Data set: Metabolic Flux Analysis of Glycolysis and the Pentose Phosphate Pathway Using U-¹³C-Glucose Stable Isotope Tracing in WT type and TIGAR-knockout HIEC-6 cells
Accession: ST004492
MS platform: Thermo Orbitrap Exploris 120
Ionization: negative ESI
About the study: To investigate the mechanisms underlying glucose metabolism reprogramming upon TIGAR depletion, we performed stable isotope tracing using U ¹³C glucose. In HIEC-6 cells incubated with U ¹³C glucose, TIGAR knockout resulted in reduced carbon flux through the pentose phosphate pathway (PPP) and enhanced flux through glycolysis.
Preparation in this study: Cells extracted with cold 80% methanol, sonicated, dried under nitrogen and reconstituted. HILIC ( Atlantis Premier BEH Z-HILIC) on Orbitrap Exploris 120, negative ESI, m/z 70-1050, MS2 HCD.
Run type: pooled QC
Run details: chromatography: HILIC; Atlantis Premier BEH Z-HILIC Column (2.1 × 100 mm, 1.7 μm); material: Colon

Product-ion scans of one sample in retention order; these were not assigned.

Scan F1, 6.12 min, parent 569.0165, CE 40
# intense [above 20% of base peak]
203.0868, 202.0788, 201.0715
# faint [below 5%]
219.0816, 201.0493

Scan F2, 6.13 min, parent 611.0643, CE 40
# intense [above 20% of base peak]
203.0871, 202.0788, 201.0714, 96.9602
# moderate [5-20%]
513.0986, 304.0599, 130.0515
# faint [below 5%]
272.8327, 208.0288, 202.9775, 100.0409

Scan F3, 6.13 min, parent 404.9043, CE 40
# intense [above 20% of base peak]
203.0871, 202.0788, 201.0714
# moderate [5-20%]
259.8193, 244.8309
# faint [below 5%]
202.1031, 177.9041, 116.9287

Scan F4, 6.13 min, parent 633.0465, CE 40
# intense [above 20% of base peak]
203.0871, 202.0788, 201.0716
# faint [below 5%]
535.0871, 513.1031, 219.0791

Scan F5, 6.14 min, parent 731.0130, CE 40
# intense [above 20% of base peak]
203.0870, 202.0788, 201.0720, 96.9602
# moderate [5-20%]
216.9099

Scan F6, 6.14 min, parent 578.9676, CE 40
# intense [above 20% of base peak]
203.0871, 202.0788, 201.0714
# moderate [5-20%]
96.9603
# faint [below 5%]
216.9097

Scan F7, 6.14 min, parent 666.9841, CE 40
# intense [above 20% of base peak]
203.0871, 202.0788, 201.0717
# faint [below 5%]
96.9606

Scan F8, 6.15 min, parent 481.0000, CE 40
# intense [above 20% of base peak]
203.0870, 202.0788, 201.0716
# moderate [5-20%]
361.9959, 264.9253, 232.9536
# faint [below 5%]
359.9863, 219.0825, 122.8882

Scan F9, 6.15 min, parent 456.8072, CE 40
# intense [above 20% of base peak]
216.9097, 203.0871, 202.0788, 201.0715, 96.9602

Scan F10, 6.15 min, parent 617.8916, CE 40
# intense [above 20% of base peak]
203.0873, 202.0788, 201.0712
# moderate [5-20%]
216.9101, 96.9598
# faint [below 5%]
201.0928

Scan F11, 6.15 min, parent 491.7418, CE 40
# intense [above 20% of base peak]
273.8269, 203.0870, 202.0788, 201.0717
# moderate [5-20%]
393.7806
# faint [below 5%]
125.0380

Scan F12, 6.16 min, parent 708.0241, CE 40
# intense [above 20% of base peak]
203.0872, 202.0788, 201.0716
# moderate [5-20%]
588.0746, 78.9594
# faint [below 5%]
551.6746, 202.9777, 158.9271

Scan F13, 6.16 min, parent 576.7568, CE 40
# intense [above 20% of base peak]
203.0872, 202.0788, 201.0715
# moderate [5-20%]
96.9603
# faint [below 5%]
203.0525

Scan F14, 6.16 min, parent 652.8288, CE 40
# intense [above 20% of base peak]
203.0870, 202.0788, 201.0717
# faint [below 5%]
221.7962, 96.9603, 65.9577

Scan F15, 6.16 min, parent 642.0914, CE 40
# intense [above 20% of base peak]
203.0872, 202.0788, 201.0720

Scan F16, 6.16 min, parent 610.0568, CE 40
# intense [above 20% of base peak]
203.0870, 202.0788, 201.0715
# moderate [5-20%]
463.9984, 78.9593

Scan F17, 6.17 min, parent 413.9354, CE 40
# intense [above 20% of base peak]
203.0870, 202.0788, 201.0714
# faint [below 5%]
219.0816

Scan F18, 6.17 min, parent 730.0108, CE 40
# intense [above 20% of base peak]
203.0870, 202.0788, 201.0713

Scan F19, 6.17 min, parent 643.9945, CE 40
# intense [above 20% of base peak]
203.0870, 202.0788, 201.0715
# faint [below 5%]
203.0522

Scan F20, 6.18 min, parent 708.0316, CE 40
# intense [above 20% of base peak]
203.0871, 202.0788, 201.0716
# faint [below 5%]
220.0838

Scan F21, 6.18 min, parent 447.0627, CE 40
# intense [above 20% of base peak]
203.0870, 202.0788, 201.0717
# faint [below 5%]
447.0661, 326.0445, 147.9407

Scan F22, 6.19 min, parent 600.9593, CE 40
# intense [above 20% of base peak]
203.0869, 202.0788, 201.0714

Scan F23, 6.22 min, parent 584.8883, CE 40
# intense [above 20% of base peak]
203.0870, 202.0788, 201.0714
# faint [below 5%]
202.1032

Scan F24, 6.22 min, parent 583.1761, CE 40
# intense [above 20% of base peak]
203.0870, 202.0788, 201.0714

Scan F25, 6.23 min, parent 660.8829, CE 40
# intense [above 20% of base peak]
203.0870, 202.0788, 201.0715
# moderate [5-20%]
562.9064, 313.8200
# faint [below 5%]
202.9783, 201.0494

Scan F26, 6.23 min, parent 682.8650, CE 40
# intense [above 20% of base peak]
203.0871, 202.0788, 201.0716
# faint [below 5%]
584.8904, 233.8533

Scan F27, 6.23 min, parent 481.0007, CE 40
# intense [above 20% of base peak]
203.0870, 202.0788, 201.0710
# moderate [5-20%]
362.9960, 360.9777, 316.9880, 250.8667, 233.9522, 232.8573, 218.9411, 216.8611, 186.9690, 158.9266, 78.9593, 59.0140
# faint [below 5%]
446.8815, 394.9668, 329.0087, 314.9921, 271.0030, 265.9248, 264.9278, 259.9669, 231.9348, 197.9680, 132.9035

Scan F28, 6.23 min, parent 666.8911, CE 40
# intense [above 20% of base peak]
203.0868, 202.0788, 201.0714
# moderate [5-20%]
606.8737, 375.7930, 78.9591
# faint [below 5%]
613.2408, 536.1226, 416.2321, 354.0532, 332.7167, 281.2610, 219.0810, 202.9756, 201.0488

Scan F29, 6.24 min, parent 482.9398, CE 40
# intense [above 20% of base peak]
482.9406, 233.8543, 203.0871, 202.0788, 201.0714, 78.9592
# moderate [5-20%]
368.9112, 363.9947, 350.8972, 347.8866, 288.9427, 266.9219, 251.8655, 234.9507, 217.8592
# faint [below 5%]
361.9821, 332.8914, 219.0819, 218.9680, 158.9272, 134.9093, 134.0473, 124.8835, 54.0561

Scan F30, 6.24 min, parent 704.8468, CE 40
# intense [above 20% of base peak]
203.0871, 202.0788, 201.0715
# moderate [5-20%]
335.8053
# faint [below 5%]
668.8318, 508.4412, 295.8128, 78.9590
